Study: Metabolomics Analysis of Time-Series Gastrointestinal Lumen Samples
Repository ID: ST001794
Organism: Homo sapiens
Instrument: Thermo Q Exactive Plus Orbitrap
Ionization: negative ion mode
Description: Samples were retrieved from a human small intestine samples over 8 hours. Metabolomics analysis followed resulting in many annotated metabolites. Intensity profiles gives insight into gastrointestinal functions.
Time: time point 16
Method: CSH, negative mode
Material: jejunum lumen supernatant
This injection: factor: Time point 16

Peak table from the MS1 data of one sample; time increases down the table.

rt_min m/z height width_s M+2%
0.62 212.0200 7.8e5 4 -
0.62 393.2736 4.8e5 2 -
0.62 239.0582 4.6e5 2 -
0.62 375.2633 2.5e5 3 -
0.62 223.0265 2.5e5 2 -
0.62 379.1542 1.9e5 3 -
0.62 473.1119 1.3e5 2 -
0.62 691.4339 9.6e4 2 -
0.62 268.9000 9.3e4 9 -
0.63 471.1153 3.6e5 2 -
0.63 453.2950 1.0e5 3 -
0.63 242.9840 8.9e4 6 -
0.63 293.2108 4.5e5 2 -
0.63 521.3278 3.1e5 2 -
0.63 440.2747 2.2e5 2 -
0.63 527.2834 1.9e5 2 -
0.63 539.3388 1.8e5 5 -
0.63 178.9435 1.6e5 13 -
0.63 423.2848 1.3e5 2 -
0.63 157.0852 1.2e5 4 -
0.63 125.8984 1.2e5 5 -
0.63 287.9101 1.2e5 3 -
0.63 215.0809 1.1e5 5 -
0.63 175.9514 1.1e5 5 -
0.63 531.3148 1.1e5 2 -
0.63 236.9700 9.9e4 10 -
0.64 437.3000 6.8e5 4 -
0.64 476.2300 4.6e5 2 -
0.64 377.2805 4.4e5 3 -
0.64 323.2212 3.9e5 3 -
0.64 288.9073 3.5e5 10 -
0.64 354.0895 2.7e5 15 -
0.64 553.3178 1.6e5 3 -
0.64 479.2812 9.2e4 2 -
0.65 310.9007 2.0e5 11 -
0.65 329.2107 1.4e5 2 -
0.65 441.3317 1.2e5 2 -
0.65 379.2321 5.0e5 2 -
0.65 417.2873 1.7e5 2 -
0.65 419.2886 1.2e5 2 -
0.66 171.1374 8.2e5 2 -
0.66 286.9105 4.8e5 11 -
0.66 537.3233 3.5e5 2 -
0.66 183.1374 2.7e5 3 -
0.66 323.1672 1.7e5 4 -
0.66 414.8855 1.4e5 6 -
0.66 291.1953 1.2e5 2 -
0.67 212.1332 8.9e5 3 -
0.67 315.2525 2.5e5 2 -
0.67 207.1375 1.4e5 2 -
0.67 213.0202 1.2e5 4 -
0.67 474.8513 8.8e4 4 -
0.68 431.2184 8.5e5 2 -
0.68 137.0257 2.3e5 6 -
0.69 279.1623 5.6e5 2 -
0.69 212.0546 3.2e5 17 -
0.69 213.1845 2.9e5 3 -
0.69 271.2267 2.3e5 3 -
0.69 116.9268 2.2e5 28 -
0.69 124.9665 2.0e5 7 -
0.70 339.2159 2.6e5 2 -
0.70 524.3025 7.0e5 2 -
0.70 315.1953 1.3e5 3 -
0.70 689.4542 1.2e5 2 -
0.71 329.2106 4.8e5 1 -
0.71 489.1226 1.8e5 2 -
0.71 336.9082 1.3e5 6 -
0.71 202.9858 1.2e5 2 -
0.71 246.9798 1.1e5 3 -
0.71 369.1256 9.9e4 3 -
0.72 485.1318 9.2e5 3 30
0.72 393.1698 4.8e5 3 -
0.72 225.1844 3.7e5 2 -
0.72 527.3022 3.5e5 2 -
0.72 415.2712 3.5e5 2 -
0.72 439.3157 1.6e5 3 -
0.72 379.2949 1.1e5 2 -
0.73 137.0257 2.8e5 3 -
0.73 361.2846 2.6e5 3 -
0.73 213.0210 1.2e5 5 -
0.73 234.8704 1.1e5 3 -
0.74 479.2630 1.8e5 1 -
0.74 212.0990 1.4e5 9 -
0.74 238.9104 1.4e5 3 -
0.75 393.2478 5.8e5 2 -
0.75 507.3124 3.9e5 2 -
0.75 311.2212 3.7e5 2 -
0.75 229.1797 2.9e5 2 -
0.75 539.3392 2.7e5 2 -
0.75 635.4123 2.4e5 2 -
0.75 135.0342 2.0e5 17 -
0.75 204.9399 1.1e5 6 -
0.75 317.2105 8.7e5 2 -
0.75 499.1472 6.2e5 2 -
0.75 185.1531 6.0e5 2 -
0.75 197.1532 5.5e5 2 -
0.75 457.2785 4.6e5 2 -
0.75 428.8714 4.2e5 1 -
0.75 319.2263 3.5e5 2 -
0.75 509.3281 3.3e5 2 -
